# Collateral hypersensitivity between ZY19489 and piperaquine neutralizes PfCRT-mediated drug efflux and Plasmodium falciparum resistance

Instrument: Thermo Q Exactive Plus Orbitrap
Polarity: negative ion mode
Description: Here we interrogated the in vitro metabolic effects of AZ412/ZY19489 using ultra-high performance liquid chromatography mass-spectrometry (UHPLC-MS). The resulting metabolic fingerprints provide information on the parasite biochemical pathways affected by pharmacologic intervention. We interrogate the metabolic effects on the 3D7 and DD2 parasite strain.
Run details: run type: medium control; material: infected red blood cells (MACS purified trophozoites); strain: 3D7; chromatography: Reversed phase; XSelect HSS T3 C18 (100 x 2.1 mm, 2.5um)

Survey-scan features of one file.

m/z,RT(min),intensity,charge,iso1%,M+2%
171.139,9.29,6.4e5,-,-,-
155.108,9.29,3.7e5,-,-,-
159.965,9.29,2.4e5,-,-,-
231.944,9.29,1.6e5,-,-,-
101.061,9.29,1.4e5,-,-,-
121.031,9.29,7.8e4,-,-,-
135.045,9.30,3.3e5,-,-,-
129.092,9.30,2.9e5,1,13,-
254.136,9.30,1.6e5,-,-,-
209.949,9.30,7.1e4,-,-,-
161.914,9.31,2.8e5,-,-,-
245.984,9.31,1.5e5,-,-,-
100.041,9.31,1.2e5,-,-,-
255.172,9.31,7.0e4,-,-,-
225.927,9.32,3.3e5,-,-,-
243.899,9.32,1.9e5,-,-,-
149.047,9.33,8.7e4,-,-,-
245.895,9.33,7.7e4,-,-,-
272.187,9.36,1.3e5,-,-,-
151.040,9.36,6.6e4,-,-,-
134.047,9.37,3.6e5,1,15,-
187.098,9.37,1.9e5,1,10,-
145.051,9.37,1.3e5,-,-,-
199.134,9.37,1.0e5,-,-,-
137.025,9.37,6.9e4,-,-,-
185.082,9.37,6.7e4,-,-,-
283.265,9.38,3.6e5,1,21,6
281.249,9.38,1.6e5,1,22,-
269.213,9.38,1.6e5,1,16,-
185.118,9.38,1.5e5,1,11,-
212.129,9.38,1.4e5,1,11,-
149.061,9.38,1.2e5,1,11,-
200.129,9.38,1.1e5,-,-,-
242.176,9.38,9.8e4,-,-,-
297.244,9.38,9.6e4,1,15,-
173.118,9.38,7.8e4,-,-,-
300.255,9.38,7.6e4,-,-,-
240.161,9.38,7.3e4,-,-,-
219.143,9.41,7.7e4,-,-,-
119.947,9.47,1.2e5,-,-,-
127.002,9.50,2.4e5,-,-,-
116.973,9.50,8.9e4,-,-,-
171.103,9.60,6.5e5,-,-,-
171.139,9.66,4.5e5,-,-,-
143.108,9.75,5.8e5,-,-,-
171.139,9.75,4.5e5,-,-,-
171.103,9.78,6.8e5,-,-,-
136.041,9.88,1.0e5,-,-,-
171.103,9.89,6.7e5,-,-,-
175.042,9.92,7.1e4,-,-,-
239.129,9.98,1.0e5,-,-,-
306.193,10.03,7.2e4,-,-,-
143.108,10.04,5.7e5,-,-,-
217.003,10.04,5.7e5,-,-,-
171.139,10.04,4.7e5,-,-,-
326.234,10.06,1.0e5,-,-,-
280.177,10.13,7.6e4,-,-,-
217.003,10.15,6.1e5,-,-,-
143.108,10.15,5.7e5,-,-,-
171.139,10.15,4.8e5,-,-,-
144.046,10.22,3.2e5,-,-,-
308.209,10.25,1.0e5,1,15,-
143.108,10.28,5.6e5,-,-,-
171.139,10.29,4.7e5,-,-,-
322.188,10.40,8.9e4,-,-,-
143.108,10.59,5.8e5,-,-,-
171.139,10.59,4.9e5,-,-,-
217.003,10.70,7.0e5,-,-,-
171.139,10.72,4.6e5,-,-,-
171.139,10.78,4.7e5,-,-,-
153.031,10.99,7.7e4,-,-,-
274.203,11.02,1.4e5,-,-,-
110.958,11.06,2.0e5,-,-,-
143.108,11.14,5.6e5,-,-,-
157.087,11.18,5.8e5,-,-,-
155.072,11.18,4.9e5,-,-,-
342.229,11.19,7.8e4,-,-,-
206.032,11.27,8.9e4,-,-,-
153.031,11.35,8.2e4,-,-,-
126.905,11.36,7.8e4,-,-,-
196.843,11.37,7.6e4,-,-,-
171.067,11.51,1.4e5,1,10,-
145.051,11.51,7.4e4,-,-,-
143.108,11.52,5.7e5,-,-,-
172.901,11.52,1.1e5,-,-,-
174.899,11.52,1.1e5,-,-,-
177.041,11.59,4.0e5,1,7,-
160.936,11.59,2.1e5,-,-,-
330.230,11.65,5.9e4,-,-,-
210.150,11.67,2.3e5,1,12,-
209.005,11.67,6.9e4,-,-,-
223.020,11.69,1.7e5,-,-,-
344.245,11.69,7.7e4,-,-,-
201.026,11.72,1.1e5,-,-,-
220.996,11.72,7.7e4,-,-,-
381.010,11.72,5.9e4,-,-,-
299.007,11.73,3.7e5,1,9,-
284.991,11.73,1.8e5,1,9,-
234.976,11.73,9.6e4,-,-,-
203.983,11.73,6.6e4,-,-,-
219.088,11.74,2.2e5,-,-,-
192.959,11.75,9.2e4,-,-,-
188.972,11.76,1.0e5,-,-,-
374.993,11.76,1.0e5,1,15,-
219.088,11.85,2.7e5,-,-,-
218.140,11.87,7.1e5,-,-,-
214.182,11.87,6.0e5,-,-,-
117.020,11.89,1.5e5,-,-,-
157.087,11.90,5.7e5,-,-,-
211.056,11.90,6.3e4,-,-,-
218.104,11.96,6.2e5,-,-,-
254.081,12.01,1.3e5,-,-,-
116.036,12.04,1.5e5,-,-,-
157.087,12.06,6.0e5,-,-,-
143.108,12.06,4.9e5,-,-,-
209.059,12.06,1.8e5,1,9,-
234.107,12.11,1.1e5,-,-,-
126.953,12.12,3.0e5,-,-,-
219.088,12.18,3.4e5,-,-,-
157.087,12.26,6.0e5,-,-,-
153.016,12.26,1.0e5,-,-,-
277.077,12.26,6.3e4,-,-,-
245.035,12.27,1.4e5,-,-,-
172.098,12.35,4.9e5,-,-,-
152.019,12.35,8.0e4,-,-,-
147.067,12.36,3.4e5,1,7,-
232.120,12.37,2.3e5,-,-,-
204.125,12.37,7.8e4,-,-,-
157.087,12.41,6.4e5,-,-,-
172.041,12.47,2.7e5,1,11,-
110.025,12.49,6.6e4,-,-,-
177.077,12.50,1.3e5,-,-,-
219.088,12.53,1.7e5,-,-,-
141.056,12.57,3.5e5,1,9,-
157.087,12.60,6.9e5,-,-,-
177.041,12.60,4.8e5,1,7,-
235.073,12.60,5.9e4,-,-,-
172.098,12.61,5.9e5,-,-,-
219.144,12.61,1.2e5,-,-,-
183.028,12.62,5.9e4,-,-,-
173.101,12.66,5.9e4,-,-,-
172.098,12.74,6.4e5,-,-,-
246.172,12.74,1.9e5,-,-,-
115.004,12.74,7.7e4,-,-,-
168.067,12.77,1.5e5,-,-,-
169.049,12.81,5.2e5,1,7,-
200.166,12.81,1.1e5,-,-,-
157.087,12.84,6.9e5,-,-,-
155.033,12.84,6.5e4,-,-,-
195.027,12.85,1.1e5,-,-,-
247.073,12.85,6.6e4,-,-,-
154.015,12.85,6.0e4,-,-,-
131.035,12.87,8.9e4,-,-,-
157.087,12.88,6.8e5,-,-,-
194.031,12.88,1.1e5,-,-,-
150.024,12.88,7.1e4,-,-,-
151.020,12.89,9.4e4,-,-,-
238.038,12.93,7.7e4,-,-,-
219.088,12.95,1.6e5,-,-,-
165.039,12.96,6.7e4,-,-,-
147.030,13.03,1.1e5,-,-,-
345.121,13.04,6.2e4,-,-,-
155.072,13.09,5.8e5,-,-,-
174.114,13.09,6.9e4,-,-,-
219.088,13.10,1.7e5,-,-,-
246.135,13.10,6.3e4,-,-,-
199.109,13.12,1.3e5,1,10,-
133.015,13.13,3.2e5,1,5,-
187.062,13.13,1.8e5,1,8,-
247.025,13.15,6.0e4,-,-,-
174.957,13.17,3.7e5,-,-,-
234.135,13.19,5.9e4,-,-,-
157.087,13.22,6.7e5,-,-,-
173.046,13.22,7.1e4,-,-,-
189.077,13.22,5.8e4,-,-,-
174.957,13.23,4.0e5,-,-,-
145.051,13.25,4.6e5,1,7,-
219.088,13.26,1.6e5,-,-,-
235.073,13.27,4.2e5,1,12,-
154.015,13.27,3.9e5,1,7,-
238.086,13.29,6.3e4,-,-,-
160.025,13.32,1.3e5,-,-,-
147.067,13.33,8.2e4,-,-,-
243.081,13.35,5.1e5,1,11,5
174.957,13.37,5.6e5,-,-,-
300.100,13.39,1.4e5,1,15,-
258.208,13.39,8.7e4,1,15,-
218.065,13.40,1.3e5,-,-,-
202.109,13.40,1.2e5,1,10,-
217.069,13.40,6.2e4,-,-,-
112.041,13.42,1.1e5,-,-,-
131.035,13.43,1.4e5,-,-,-
117.056,13.49,2.4e5,1,5,-
221.024,13.49,7.2e4,-,-,-
171.067,13.50,1.5e5,1,9,-
226.099,13.51,6.9e4,-,-,-
270.089,13.52,7.9e4,1,17,-
151.023,13.53,8.5e4,-,-,-
145.087,13.54,6.9e5,1,8,-
220.027,13.54,8.9e4,-,-,-
228.197,13.55,3.4e5,1,13,-
154.088,13.55,2.1e5,1,8,-
261.042,13.55,1.3e5,-,-,-
239.034,13.55,6.4e4,-,-,-
161.046,13.56,2.3e5,1,6,7
165.039,13.58,6.9e4,-,-,-
112.986,13.64,2.5e5,-,-,-
129.020,13.65,5.2e5,1,7,-
244.156,13.66,7.1e4,-,-,-
207.015,13.70,8.8e4,-,-,-
219.088,13.71,1.4e5,-,-,-
145.051,13.73,3.2e5,1,7,-
242.213,13.73,7.8e4,-,-,-
179.020,13.74,1.0e5,-,-,-
209.031,13.74,8.8e4,-,-,-
175.025,13.75,6.1e4,-,-,-
130.051,13.79,1.3e5,-,-,-
161.082,13.80,3.4e5,1,9,-
155.072,13.81,6.0e5,-,-,-
156.946,13.81,3.7e5,-,-,-
262.039,13.81,2.0e5,-,-,-
263.035,13.82,1.4e5,-,-,-
164.036,13.84,5.8e5,1,19,-
386.034,13.84,1.5e5,-,-,-
149.009,13.84,1.1e5,-,-,-
230.177,13.85,2.5e5,1,14,-
203.035,13.87,5.8e4,-,-,-
218.032,13.88,2.3e5,-,-,-
217.035,13.88,1.1e5,-,-,-
219.028,13.90,1.9e5,-,-,-
278.942,13.90,6.1e4,-,-,-
256.960,13.93,1.8e5,-,-,-
147.030,13.93,1.0e5,-,-,-
394.885,13.93,7.1e4,-,-,-
186.077,13.93,5.9e4,-,-,-
196.939,13.94,6.7e5,-,-,-
270.172,13.94,1.0e5,-,-,-
288.968,13.94,7.2e4,-,-,-
372.903,13.95,6.7e5,-,-,-
268.133,13.95,1.3e5,-,-,-
162.041,13.95,6.7e4,-,-,-
548.868,13.96,5.9e5,-,-,-
174.932,13.96,1.7e5,-,-,-
173.036,13.96,9.7e4,-,-,-
239.129,13.96,7.9e4,-,-,-
152.987,13.96,7.8e4,-,-,-
244.960,13.96,5.9e4,-,-,-
143.072,13.97,5.6e5,1,8,-
195.992,13.97,4.9e5,-,-,-
179.997,13.97,3.5e5,-,-,-
179.013,13.97,2.2e5,-,-,-
116.036,13.97,1.6e5,-,-,-
223.003,13.97,1.3e5,-,-,-
185.082,13.97,1.2e5,-,-,-
115.051,13.97,8.2e4,-,-,-
350.970,13.97,6.9e4,-,-,-
238.998,13.97,6.1e4,-,-,-
174.941,13.98,2.3e5,-,-,-
564.833,13.98,1.6e5,-,-,-
801.824,13.98,1.4e5,-,-,-
625.859,13.98,1.3e5,-,-,-
350.905,13.98,1.2e5,-,-,-
633.842,13.98,8.8e4,-,-,-
174.926,13.98,8.7e4,-,-,-
889.806,13.98,8.7e4,-,-,-
174.998,13.98,7.4e4,-,-,-
214.969,13.99,3.9e5,-,-,-
174.982,13.99,2.6e5,-,-,-
802.811,13.99,1.8e5,-,-,-
542.857,13.99,9.2e4,-,-,-
350.902,13.99,8.2e4,-,-,-
174.979,13.99,7.3e4,-,-,-
174.991,13.99,6.0e4,-,-,-
627.349,13.99,5.8e4,-,-,-
174.949,14.00,1.3e5,-,-,-
740.797,14.00,1.2e5,-,-,-
174.967,14.00,8.8e4,-,-,-
174.915,14.00,8.7e4,-,-,-
977.787,14.00,6.8e4,-,-,-
706.843,14.00,6.5e4,-,-,-
199.957,14.01,3.3e5,-,-,-
966.797,14.01,1.9e5,-,-,-
288.911,14.01,1.5e5,-,-,-
890.793,14.01,1.1e5,-,-,-
951.904,14.01,9.5e4,-,-,-
462.862,14.01,9.4e4,-,-,-
943.391,14.01,7.3e4,-,-,-
376.884,14.01,7.3e4,-,-,-
362.900,14.01,6.8e4,-,-,-
767.427,14.01,6.7e4,-,-,-
839.356,14.01,6.5e4,-,-,-
534.871,14.02,6.7e5,1,5,4
614.868,14.02,5.7e5,1,12,-
127.578,14.02,4.6e5,-,-,-
357.911,14.02,3.9e5,-,-,-
827.377,14.02,3.7e5,1,9,-
714.829,14.02,3.0e5,-,-,-
710.836,14.02,2.6e5,-,-,-
902.773,14.02,2.5e5,-,-,-
739.395,14.02,2.3e5,-,-,-
713.841,14.02,1.8e5,-,-,-
533.875,14.02,1.7e5,-,-,-
791.334,14.02,9.7e4,2,97,-
879.317,14.02,7.6e4,2,143,-
565.320,14.02,7.4e4,-,-,-
721.824,14.02,7.2e4,-,-,-
832.002,14.02,7.1e4,-,-,-
827.879,14.02,6.5e4,-,-,-
175.289,14.02,5.8e4,-,-,-
538.864,14.02,4.4e5,1,10,-
626.847,14.02,3.0e5,1,13,-
724.832,14.02,2.6e5,-,-,-
915.359,14.02,2.4e5,1,18,-
450.883,14.02,2.1e5,-,-,-
213.973,14.02,1.1e5,-,-,-
254.104,14.02,9.4e4,-,-,-
384.904,14.02,8.8e4,-,-,-
703.353,14.02,8.7e4,-,-,-
855.409,14.02,7.8e4,-,-,-
900.797,14.02,7.1e4,-,-,-
809.807,14.02,6.8e4,-,-,-
927.338,14.02,6.6e4,-,-,-
264.952,14.03,4.3e5,-,-,-
186.936,14.03,1.6e5,-,-,-
388.869,14.03,1.6e5,-,-,-
641.324,14.03,1.3e5,-,-,-
651.413,14.03,1.2e5,-,-,-
545.859,14.03,7.4e4,-,-,-
794.825,14.03,7.0e4,-,-,-
375.883,14.03,6.5e4,-,-,-
729.306,14.03,6.0e4,-,-,-
202.949,14.03,5.8e4,-,-,-
486.966,14.04,5.2e5,-,-,-
350.912,14.04,2.8e5,-,-,-
350.989,14.04,1.0e5,-,-,-
662.931,14.04,1.0e5,-,-,-
156.950,14.04,7.9e4,-,-,-
709.840,14.04,7.7e4,-,-,-
136.041,14.04,7.5e4,-,-,-
350.872,14.04,7.4e4,-,-,-
350.966,14.04,7.0e4,-,-,-
132.995,14.04,6.8e4,-,-,-
272.938,14.04,6.6e4,-,-,-
653.303,14.04,5.9e4,-,-,-
174.963,14.05,1.5e5,-,-,-
174.895,14.05,1.5e5,-,-,-
174.942,14.05,1.3e5,-,-,-
174.965,14.05,1.3e5,-,-,-
174.939,14.05,1.3e5,-,-,-
553.341,14.05,1.1e5,-,-,-
175.287,14.05,6.4e4,-,-,-
174.961,14.06,4.7e5,-,-,-
274.882,14.06,3.3e5,1,15,-
176.056,14.07,3.5e5,-,-,-
579.797,14.07,2.6e5,-,-,-
220.047,14.07,2.6e5,-,-,-
755.762,14.07,1.5e5,-,-,-
174.626,14.07,1.1e5,-,-,-
175.021,14.07,9.9e4,-,-,-
156.950,14.07,7.1e4,-,-,-
189.077,14.08,1.8e5,-,-,-
465.359,14.08,9.1e4,-,-,-
403.833,14.09,6.7e5,-,-,-
130.088,14.10,4.3e5,-,-,-
115.077,14.10,3.4e5,-,-,-
198.077,14.10,6.1e4,-,-,-
131.072,14.11,3.0e5,-,-,-
159.066,14.11,2.1e5,-,-,-
247.073,14.11,2.0e5,1,16,-
174.981,14.11,1.7e5,-,-,-
174.975,14.11,1.4e5,-,-,-
275.068,14.14,1.0e5,-,-,-
201.077,14.15,7.1e5,1,8,-
136.077,14.15,1.7e5,-,-,-
174.894,14.15,7.3e4,-,-,-
242.975,14.15,6.0e4,-,-,-
624.854,14.16,4.9e5,-,-,-
201.982,14.16,1.0e5,-,-,-
646.836,14.16,7.1e4,-,-,-
191.020,14.17,1.2e5,-,-,-
177.040,14.17,8.0e4,-,-,-
299.045,14.17,7.5e4,-,-,-
472.847,14.17,6.7e4,-,-,-
194.955,14.17,6.5e4,-,-,-
194.922,14.18,2.1e5,-,-,-
194.907,14.18,8.3e4,-,-,-
194.921,14.18,7.9e4,-,-,-
392.874,14.19,2.2e5,-,-,-
273.924,14.19,1.3e5,-,-,-
851.974,14.19,9.1e4,-,-,-
501.801,14.19,8.8e4,-,-,-
194.854,14.19,6.6e4,-,-,-
314.878,14.20,1.3e5,-,-,-
178.963,14.20,9.3e4,-,-,-
216.910,14.21,4.2e5,-,-,-
142.963,14.21,1.5e5,-,-,-
198.992,14.21,7.9e4,-,-,-
222.186,14.21,6.2e4,-,-,-
194.539,14.21,6.1e4,-,-,-
422.048,14.21,5.9e4,-,-,-
